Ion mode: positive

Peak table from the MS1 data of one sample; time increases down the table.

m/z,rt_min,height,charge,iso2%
457.098,4.79,9.3e1,-,-
355.113,4.79,8.4e1,1,-
450.185,4.79,7.6e1,-,-
472.060,4.79,6.5e1,-,-
155.069,4.79,5.2e1,-,-
257.099,4.79,4.7e1,-,-
355.106,4.79,8.3e1,-,-
154.986,4.79,5.3e1,-,-
111.980,4.79,3.4e1,-,-
589.099,4.85,4.6e1,-,-
413.007,4.86,8.4e1,-,-
1038.228,4.87,1.4e2,1,-
1079.117,4.87,1.2e2,-,-
369.086,4.87,8.3e1,-,-
739.053,4.87,8.0e1,-,-
776.069,4.87,6.0e1,-,-
1378.289,4.87,5.4e1,-,-
1361.271,4.87,5.4e1,-,-
1048.659,4.87,4.8e1,-,-
559.080,4.87,4.8e1,-,-
317.097,4.87,4.1e1,-,-
1059.113,4.88,1.4e2,1,53
527.086,4.88,1.4e2,-,-
545.109,4.88,1.3e2,-,-
1019.186,4.88,1.3e2,-,-
350.002,4.88,1.3e2,-,-
503.103,4.88,1.2e2,-,-
1021.200,4.88,9.9e1,1,-
331.114,4.88,9.5e1,-,-
738.065,4.88,9.3e1,-,-
355.057,4.88,8.6e1,-,-
1399.159,4.88,8.4e1,-,-
391.059,4.88,8.0e1,-,-
547.125,4.88,8.0e1,-,-
327.065,4.88,7.8e1,-,-
411.999,4.88,7.5e1,-,-
1080.139,4.88,7.3e1,1,-
720.096,4.88,7.1e1,-,-
695.121,4.88,6.9e1,-,-
1070.135,4.88,6.7e1,-,-
696.137,4.88,6.7e1,-,-
1400.186,4.88,6.6e1,-,-
664.107,4.88,6.0e1,-,-
356.069,4.88,5.4e1,-,-
1072.115,4.88,4.8e1,-,-
666.118,4.88,4.8e1,-,-
1074.613,4.88,4.5e1,-,-
713.134,4.88,4.4e1,-,-
1429.163,4.88,3.8e1,-,-
1003.150,4.88,3.3e1,-,-
531.091,4.89,9.7e1,1,-
373.071,4.89,9.0e1,-,-
351.008,4.89,7.0e1,-,-
226.081,4.89,6.5e1,-,-
989.167,4.89,5.3e1,-,-
731.117,4.89,4.7e1,-,-
677.120,4.89,3.5e1,-,-
147.046,4.89,3.5e1,-,-
601.049,4.90,6.1e1,-,-
439.999,4.90,3.7e1,-,-
825.278,4.91,3.9e1,1,-
365.165,4.93,1.1e2,-,-
365.160,4.95,9.1e1,-,-
396.999,4.95,8.9e1,-,-
730.065,4.95,8.9e1,-,-
355.058,4.95,6.9e1,-,-
386.134,4.95,6.0e1,-,-
1129.028,4.95,4.7e1,-,-
529.012,4.96,8.6e1,-,-
327.063,4.96,7.0e1,-,-
326.056,4.96,6.9e1,-,-
251.180,4.96,6.7e1,-,-
731.100,4.96,6.6e1,-,-
704.128,4.96,6.2e1,-,-
732.059,4.96,5.9e1,-,-
749.035,4.96,4.1e1,-,-
398.996,4.96,3.6e1,-,-
499.059,4.96,3.6e1,-,-
733.063,4.96,1.3e2,-,-
372.121,4.96,1.2e2,-,-
739.066,4.96,9.5e1,1,-
209.072,4.96,8.5e1,-,-
633.083,4.96,5.9e1,-,-
209.157,4.99,3.4e1,-,-
154.990,5.02,5.0e1,-,-
191.033,5.05,4.4e1,-,-
111.980,5.05,3.5e1,-,-
102.015,5.06,5.1e1,-,-
545.124,5.06,3.4e1,-,-
141.962,5.08,7.6e1,-,-
559.182,5.10,4.6e1,-,-
463.163,5.10,3.7e1,-,-
335.053,5.11,7.2e1,-,-
317.043,5.11,5.0e1,-,-
128.951,5.12,8.6e1,-,-
182.976,5.12,5.0e1,-,-
191.143,5.12,3.9e1,-,-
237.112,5.17,6.7e1,-,-
400.134,5.18,3.7e1,-,-
141.959,5.19,9.3e1,-,-
222.096,5.20,6.0e1,-,-
186.957,5.23,7.9e1,1,-
186.955,5.29,7.3e1,-,-
130.008,5.29,7.0e1,-,-
487.116,5.29,5.1e1,-,-
481.177,5.30,5.4e1,-,-
823.314,5.31,3.6e1,-,-
747.296,5.32,5.8e1,-,-
839.300,5.34,8.5e1,1,-
823.299,5.34,3.7e1,-,-
186.958,5.37,8.2e1,-,-
440.070,5.40,3.9e1,-,-
1223.281,5.40,6.0e1,1,-
502.155,5.40,5.0e1,-,-
624.201,5.41,9.0e1,-,-
692.081,5.41,6.8e1,-,-
559.139,5.41,6.7e1,-,-
631.123,5.41,6.3e1,-,-
1207.304,5.41,5.8e1,1,-
1216.355,5.41,5.0e1,1,-
441.043,5.41,4.9e1,-,-
687.090,5.41,4.2e1,-,-
466.090,5.42,7.5e1,-,-
638.220,5.42,5.0e1,-,-
557.149,5.43,5.1e1,1,-
102.013,5.44,6.0e1,-,-
693.084,5.44,4.6e1,-,-
579.165,5.44,3.4e1,-,-
610.192,5.51,1.4e2,1,-
111.979,5.51,3.6e1,-,-
182.977,5.53,3.7e1,-,-
154.989,5.62,5.2e1,-,-
576.161,5.69,8.4e1,-,-
202.124,5.70,8.0e1,-,-
111.983,5.70,3.9e1,-,-
777.306,5.71,8.5e1,-,-
351.102,5.72,6.9e1,-,-
647.093,5.72,5.8e1,-,-
615.136,5.72,3.9e1,-,-
202.128,5.73,6.5e1,-,-
646.070,5.73,4.7e1,-,-
207.157,5.73,4.1e1,-,-
592.161,5.73,1.2e2,1,-
617.129,5.73,4.9e1,-,-
207.063,5.74,9.7e1,1,-
624.206,5.74,3.3e1,-,-
809.295,5.75,3.9e1,-,-
309.224,5.78,5.1e1,-,-
182.977,5.80,3.6e1,-,-
182.971,5.83,4.0e1,-,-
335.053,5.83,5.5e1,-,-
532.028,5.89,1.4e2,1,54
422.119,5.89,8.0e1,-,-
138.128,5.89,8.6e1,-,-
218.101,5.89,6.6e1,-,-
875.253,5.89,3.6e1,-,-
576.165,5.89,3.4e1,-,-
202.126,5.90,1.3e2,-,-
414.151,5.90,9.7e1,1,-
434.072,5.90,4.4e1,1,-
202.123,5.91,1.2e2,-,-
252.107,5.93,1.0e2,-,-
202.127,5.97,8.4e1,-,-
182.976,5.98,4.0e1,-,-
325.101,5.99,9.1e1,-,-
102.014,5.99,5.8e1,-,-
141.958,6.01,8.2e1,-,-
369.109,6.05,8.5e1,1,-
182.973,6.07,4.1e1,-,-
182.976,6.17,5.0e1,-,-
576.166,6.18,6.3e1,-,-
154.991,6.21,5.2e1,-,-
111.983,6.22,4.0e1,-,-
102.013,6.25,5.1e1,-,-
544.197,6.26,5.0e1,-,-
525.181,6.33,6.5e1,-,-
596.107,6.34,4.4e1,-,-
102.014,6.36,5.3e1,-,-
544.199,6.37,5.3e1,-,-
559.190,6.45,3.3e1,-,-
154.990,6.48,5.0e1,-,-
143.038,6.57,3.4e1,-,-
154.991,6.63,4.3e1,-,-
111.981,6.63,3.9e1,-,-
169.978,6.63,3.4e1,-,-
317.045,6.66,3.6e1,-,-
130.008,6.66,9.4e1,-,-
454.182,6.66,4.8e1,-,-
335.054,6.66,3.8e1,-,-
454.185,6.69,4.2e1,-,-
130.967,6.85,1.2e2,1,-
141.960,6.85,9.3e1,-,-
154.988,6.87,5.8e1,-,-
171.994,6.87,3.3e1,-,-
102.016,6.91,5.2e1,-,-
112.016,6.95,4.6e1,-,-
186.956,6.96,1.1e2,-,-
102.013,6.97,5.3e1,-,-
158.003,7.07,1.2e2,-,-
154.990,7.20,4.9e1,-,-
